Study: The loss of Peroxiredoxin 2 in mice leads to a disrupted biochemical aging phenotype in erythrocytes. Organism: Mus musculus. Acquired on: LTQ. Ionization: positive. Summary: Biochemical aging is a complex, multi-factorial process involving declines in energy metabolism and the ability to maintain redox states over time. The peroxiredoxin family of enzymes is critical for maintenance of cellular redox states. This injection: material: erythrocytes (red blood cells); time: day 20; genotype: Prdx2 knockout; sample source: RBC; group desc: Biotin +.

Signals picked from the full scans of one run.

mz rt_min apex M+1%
246.0 1.34 2.2e4 -
445.3 1.34 1.6e4 -
365.9 1.34 1.6e4 -
369.5 1.34 1.1e4 -
356.0 1.34 9.5e3 -
390.5 1.34 8.3e3 -
416.3 1.34 7.5e3 -
360.4 1.34 7.2e3 -
704.4 1.35 4.0e4 -
503.9 1.35 3.8e4 -
797.1 1.35 2.6e4 -
665.9 1.35 2.5e4 23
355.1 1.35 2.2e4 -
338.0 1.35 1.9e4 -
367.0 1.35 1.7e4 -
337.0 1.35 1.4e4 -
335.3 1.35 1.3e4 -
446.0 1.35 1.3e4 -
398.1 1.35 1.3e4 37
392.1 1.35 1.1e4 -
707.6 1.35 1.0e4 -
326.2 1.35 9.6e3 -
319.2 1.35 7.9e3 -
382.2 1.35 7.6e3 -
667.3 1.35 7.5e3 69
383.3 1.35 7.5e3 -
484.1 1.35 7.3e3 -
404.7 1.35 7.2e3 -
336.2 1.36 2.8e4 -
400.2 1.36 2.6e4 -
320.2 1.36 2.0e4 32
284.0 1.36 1.1e4 -
413.7 1.36 1.0e4 -
635.3 1.36 8.0e3 -
359.3 1.36 4.5e4 -
347.2 1.36 8.5e3 30
334.1 1.36 8.0e3 -
710.6 1.36 7.4e3 -
480.2 1.37 9.1e3 16
344.1 1.38 6.3e4 23
329.3 1.38 1.5e4 -
388.2 1.39 5.2e4 11
775.1 1.39 2.1e4 35
328.2 1.39 2.0e4 -
262.1 1.39 1.9e4 -
380.1 1.39 1.8e4 -
216.2 1.41 1.6e4 -
238.1 1.41 1.2e4 -
281.0 1.41 8.2e3 -
226.1 1.41 1.6e4 -
232.1 1.41 1.6e4 -
205.1 1.42 3.6e4 -
218.1 1.42 3.5e4 -
113.1 1.42 2.2e4 -
101.2 1.42 2.0e4 -
224.0 1.42 1.9e4 -
134.1 1.42 1.5e4 -
411.1 1.42 1.5e4 -
219.1 1.42 1.3e4 -
362.1 1.42 1.1e4 -
351.2 1.42 9.2e3 -
99.4 1.42 8.6e3 -
263.1 1.42 7.3e3 -
304.1 1.42 7.0e3 -
119.1 1.43 2.2e4 -
366.1 1.43 9.8e3 -
281.1 1.43 8.1e3 -
322.1 1.44 5.0e4 -
175.1 1.44 1.9e4 -
330.0 1.44 1.3e4 -
122.2 1.44 1.3e4 -
410.3 1.44 7.7e3 -
121.1 1.45 5.4e4 -
217.1 1.45 2.8e4 -
268.1 1.45 1.9e4 -
227.1 1.45 1.3e4 -
172.1 1.46 2.2e4 -
265.1 1.46 7.3e3 -
126.1 1.46 4.0e4 -
104.1 1.46 3.6e4 -
146.1 1.46 3.6e4 -
278.3 1.46 2.8e4 -
183.1 1.46 2.7e4 -
158.1 1.46 2.5e4 -
184.1 1.46 2.5e4 -
140.2 1.46 2.3e4 -
105.1 1.46 2.1e4 -
212.1 1.46 1.9e4 -
142.2 1.46 1.9e4 -
156.1 1.46 1.7e4 -
229.1 1.46 1.5e4 -
260.0 1.46 1.2e4 -
243.1 1.46 8.6e3 -
249.1 1.46 7.2e3 -
115.1 1.47 5.9e4 -
168.1 1.47 5.7e4 -
143.1 1.47 5.6e4 -
127.2 1.47 5.4e4 -
144.1 1.47 4.5e4 -
164.1 1.47 3.9e4 -
128.2 1.47 3.9e4 -
130.1 1.47 3.6e4 -
163.1 1.47 3.4e4 -
165.1 1.47 3.3e4 -
103.2 1.47 3.3e4 -
116.1 1.47 2.6e4 -
117.1 1.47 2.3e4 -
118.1 1.47 2.2e4 -
190.1 1.47 2.2e4 -
141.2 1.47 2.2e4 -
110.2 1.47 2.2e4 -
112.2 1.47 1.9e4 -
206.1 1.47 1.8e4 -
154.1 1.47 1.7e4 -
120.2 1.47 1.2e4 -
106.2 1.47 1.1e4 -
269.2 1.47 1.0e4 -
245.1 1.47 1.0e4 -
258.1 1.47 9.9e3 -
244.1 1.47 9.5e3 -
252.1 1.47 8.5e3 -
161.1 1.48 2.3e4 -
189.1 1.48 2.1e4 -
160.1 1.48 1.8e4 -
111.2 1.48 1.7e4 -
177.1 1.48 1.5e4 -
259.2 1.48 8.2e3 -
366.2 1.49 2.0e4 -
589.9 1.50 1.9e4 62
283.1 1.50 1.7e4 -
302.9 1.50 1.5e4 -
368.1 1.50 9.2e3 -
357.0 1.50 7.3e3 -
319.1 1.50 7.2e3 -
241.1 1.51 3.4e4 -
701.0 1.51 2.3e4 -
366.8 1.51 1.7e4 -
524.6 1.51 1.1e4 40
264.1 1.51 1.1e4 -
737.0 1.51 1.0e4 -
456.2 1.51 9.0e3 -
371.1 1.51 7.0e3 -
157.1 1.51 4.0e4 -
266.1 1.51 3.2e4 -
271.0 1.51 2.9e4 -
446.9 1.51 2.2e4 -
412.2 1.51 1.3e4 -
322.1 1.51 1.2e4 -
381.0 1.51 1.0e4 -
351.1 1.51 8.7e3 -
333.0 1.51 7.6e3 -
614.1 1.51 7.4e3 49
401.3 1.51 7.1e3 -
412.9 1.52 3.5e4 -
267.0 1.52 1.6e4 -
285.1 1.52 1.5e4 -
291.0 1.52 1.2e4 -
353.0 1.52 9.8e3 -
262.2 1.53 2.6e4 -
315.1 1.53 1.3e4 -
321.1 1.53 7.5e3 -
377.5 1.53 7.1e3 -
411.3 1.53 2.2e4 -
380.1 1.54 2.3e4 -
410.6 1.55 1.3e4 -
265.2 1.55 9.0e3 -
669.2 1.56 1.4e4 -
230.1 1.56 1.3e4 -
244.1 1.56 1.1e4 -
134.2 1.57 2.6e4 -
259.3 1.57 1.0e4 -
296.0 1.60 1.9e4 -
410.2 1.60 8.4e3 -
246.0 1.60 1.2e4 -
278.3 1.61 3.0e4 -
204.1 1.61 2.9e4 -
272.1 1.62 1.3e4 -
127.1 1.63 5.8e4 -
158.2 1.63 2.8e4 -
161.1 1.63 2.4e4 -
162.1 1.63 2.4e4 -
645.1 1.63 2.0e4 16
112.2 1.63 1.6e4 -
154.1 1.63 1.5e4 -
122.2 1.63 1.3e4 -
221.1 1.63 1.2e4 -
120.2 1.63 1.1e4 -
253.1 1.63 1.0e4 -
109.3 1.63 8.4e3 -
323.3 1.64 2.4e4 -
331.0 1.64 8.4e3 -
337.0 1.65 3.3e4 25
302.1 1.65 1.4e4 -
583.8 1.65 6.9e3 -
350.1 1.65 7.2e3 -
398.1 1.65 6.8e3 -
352.1 1.66 1.7e4 27
667.1 1.68 1.2e4 -
384.2 1.69 7.5e3 -
461.1 1.71 9.8e3 31
